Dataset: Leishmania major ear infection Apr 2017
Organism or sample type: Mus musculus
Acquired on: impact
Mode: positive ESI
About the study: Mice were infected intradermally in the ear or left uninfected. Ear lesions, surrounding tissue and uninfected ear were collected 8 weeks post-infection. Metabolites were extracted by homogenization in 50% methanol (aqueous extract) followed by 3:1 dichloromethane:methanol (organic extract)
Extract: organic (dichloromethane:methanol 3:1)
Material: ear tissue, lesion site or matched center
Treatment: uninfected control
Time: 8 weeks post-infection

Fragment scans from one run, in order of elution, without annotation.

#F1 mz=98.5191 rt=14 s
strong (>30%): 87.0118 96.0178
medium (5-30%): 81.9668 86.0912 90.9534

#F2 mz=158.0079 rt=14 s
strong (>30%): 79.0049 97.0138 106.9991 125.0088 133.9844 142.9903
medium (5-30%): 88.9882 90.9557 104.0027 111.0755 115.9740 116.9809 124.9822 143.9913

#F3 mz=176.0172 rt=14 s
strong (>30%): 97.0142 116.0776 130.1032
medium (5-30%): 79.0055 84.9659 95.0146 97.9987 98.0678 114.9856 132.1107 157.1187 158.0992 158.9764 172.9996

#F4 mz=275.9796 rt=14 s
strong (>30%): 234.9536
medium (5-30%): 84.9657 118.0889 148.9459 152.9634 168.9369 169.9399 188.9751 198.9355 204.9473 230.9169 242.9373 248.9406 252.9654

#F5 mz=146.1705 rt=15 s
strong (>30%): 84.0512 84.0883
medium (5-30%): 112.1189 129.1438 130.0900 146.1692
weak (<5%): 100.1207 112.0921 113.0443 128.0270 130.0565

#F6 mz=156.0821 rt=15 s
strong (>30%): 110.0779
medium (5-30%): 81.0508 82.0594 83.0688 84.0887 93.0519 95.0691 97.0161 105.0093 140.1485
weak (<5%): 86.9997 111.0798

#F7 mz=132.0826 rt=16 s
strong (>30%): 90.0618 132.0825
medium (5-30%): 87.0627 87.0850

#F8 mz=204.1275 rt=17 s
strong (>30%): 85.0357
medium (5-30%): 84.0883 86.0389 112.1186 144.1073 158.1371 204.1282
weak (<5%): 145.0564

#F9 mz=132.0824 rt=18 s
strong (>30%): 86.1040 90.0619 132.0820
medium (5-30%): 87.0621 87.0868 87.1072

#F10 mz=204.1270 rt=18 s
strong (>30%): 85.0355
medium (5-30%): 84.0517 84.0887 84.9659 86.0378 204.1271
weak (<5%): 102.9743 146.9752

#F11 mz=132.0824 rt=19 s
strong (>30%): 86.1036 90.0623 132.0825
medium (5-30%): 85.0562 87.0635 87.0858 91.0667 114.0717
weak (<5%): 87.1072

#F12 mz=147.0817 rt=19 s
strong (>30%): 84.0519 84.0883
medium (5-30%): 84.9658 85.0545 130.0554

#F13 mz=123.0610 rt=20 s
strong (>30%): 80.0570 123.0611
medium (5-30%): 78.0408 96.0498 105.0500
weak (<5%): 106.0362

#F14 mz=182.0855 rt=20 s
strong (>30%): 91.0618 95.0559 119.0558 123.0522 136.0823
medium (5-30%): 84.9690 97.0144 97.9763 105.0519 113.9690 120.0616 124.0520 137.0840 165.0593

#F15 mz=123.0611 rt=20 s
strong (>30%): 80.0571 123.0614
medium (5-30%): 78.0420 96.0511
weak (<5%): 82.0719 94.0509 104.0024 106.0365

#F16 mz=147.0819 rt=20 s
strong (>30%): 84.0517
medium (5-30%): 84.0878 84.9670 130.0543
weak (<5%): 85.0561

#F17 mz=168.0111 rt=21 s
strong (>30%): 84.9667 121.0881
medium (5-30%): 81.0520 84.0524 88.9980 97.0178 102.9765 104.0641 120.0857 120.9862 139.0007
weak (<5%): 84.0905 109.0444 152.0187

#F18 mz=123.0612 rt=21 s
strong (>30%): 80.0573 123.0614
medium (5-30%): 78.0418 96.0508
weak (<5%): 81.0606

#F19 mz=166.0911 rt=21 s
strong (>30%): 103.0611 120.0865
medium (5-30%): 84.9668 91.0621 93.0765 105.0501 121.0892
weak (<5%): 102.9757 123.0513

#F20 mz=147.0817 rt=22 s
strong (>30%): 84.0517
medium (5-30%): 84.0869 84.9668 85.0542 97.0135 130.0563
weak (<5%): 85.0353 88.9611

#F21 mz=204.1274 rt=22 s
strong (>30%): 85.0356
medium (5-30%): 84.0535 84.0882 84.9680 138.9778 144.1120 160.9889 174.9636 189.0065 204.1238
weak (<5%): 106.9584 116.0011 156.9923 188.9736

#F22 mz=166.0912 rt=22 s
strong (>30%): 103.0609 120.0867
medium (5-30%): 79.0629 84.9675 93.0757 105.0505 121.0912

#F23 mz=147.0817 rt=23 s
strong (>30%): 84.0513 84.9674
medium (5-30%): 84.0881 91.0616 103.0591 130.0554 142.9866
weak (<5%): 102.9735 105.0086 147.0826

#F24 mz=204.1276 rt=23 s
strong (>30%): 84.9664 85.0352
medium (5-30%): 84.0530 86.0351 142.9769 145.0521 157.0011 159.0002 173.0038 174.9926 176.9838 184.9691 191.0023 204.1315

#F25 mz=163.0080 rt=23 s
strong (>30%): 84.0535 84.9675 85.0367 91.0568 95.0554 97.0146 102.0962 102.9783 120.0895 133.9865 142.9945
medium (5-30%): 100.9972 103.0449 116.0762

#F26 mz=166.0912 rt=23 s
strong (>30%): 84.9673 103.0610 120.0868
medium (5-30%): 79.0613 93.0761 102.9763 121.0893
weak (<5%): 91.0608

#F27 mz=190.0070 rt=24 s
strong (>30%): 84.9664 158.9817 174.9731 176.9827
medium (5-30%): 85.9720 102.9799 111.0287 118.9849 125.0101 128.0271 130.0560 134.9465 140.9714 179.0001

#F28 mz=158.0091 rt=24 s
strong (>30%): 84.9667 133.9837 142.9905
medium (5-30%): 79.0029 94.9991 97.0152 101.0123 102.9762 104.0014 106.9986 124.9496 124.9770 143.9892 152.9594

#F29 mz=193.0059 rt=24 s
strong (>30%): 84.9668
medium (5-30%): 87.1015 90.9543 102.9731 107.0571 118.0230 125.0126 133.0126 137.0181 147.0027 161.0061 164.9895 165.0147 188.9312

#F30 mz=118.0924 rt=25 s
strong (>30%): 84.9683 103.0605 118.0927
medium (5-30%): 76.9351 87.0013 94.9988 104.0045
weak (<5%): 77.0180 91.0627 92.9935 93.0467 95.0552 102.9773 105.0520
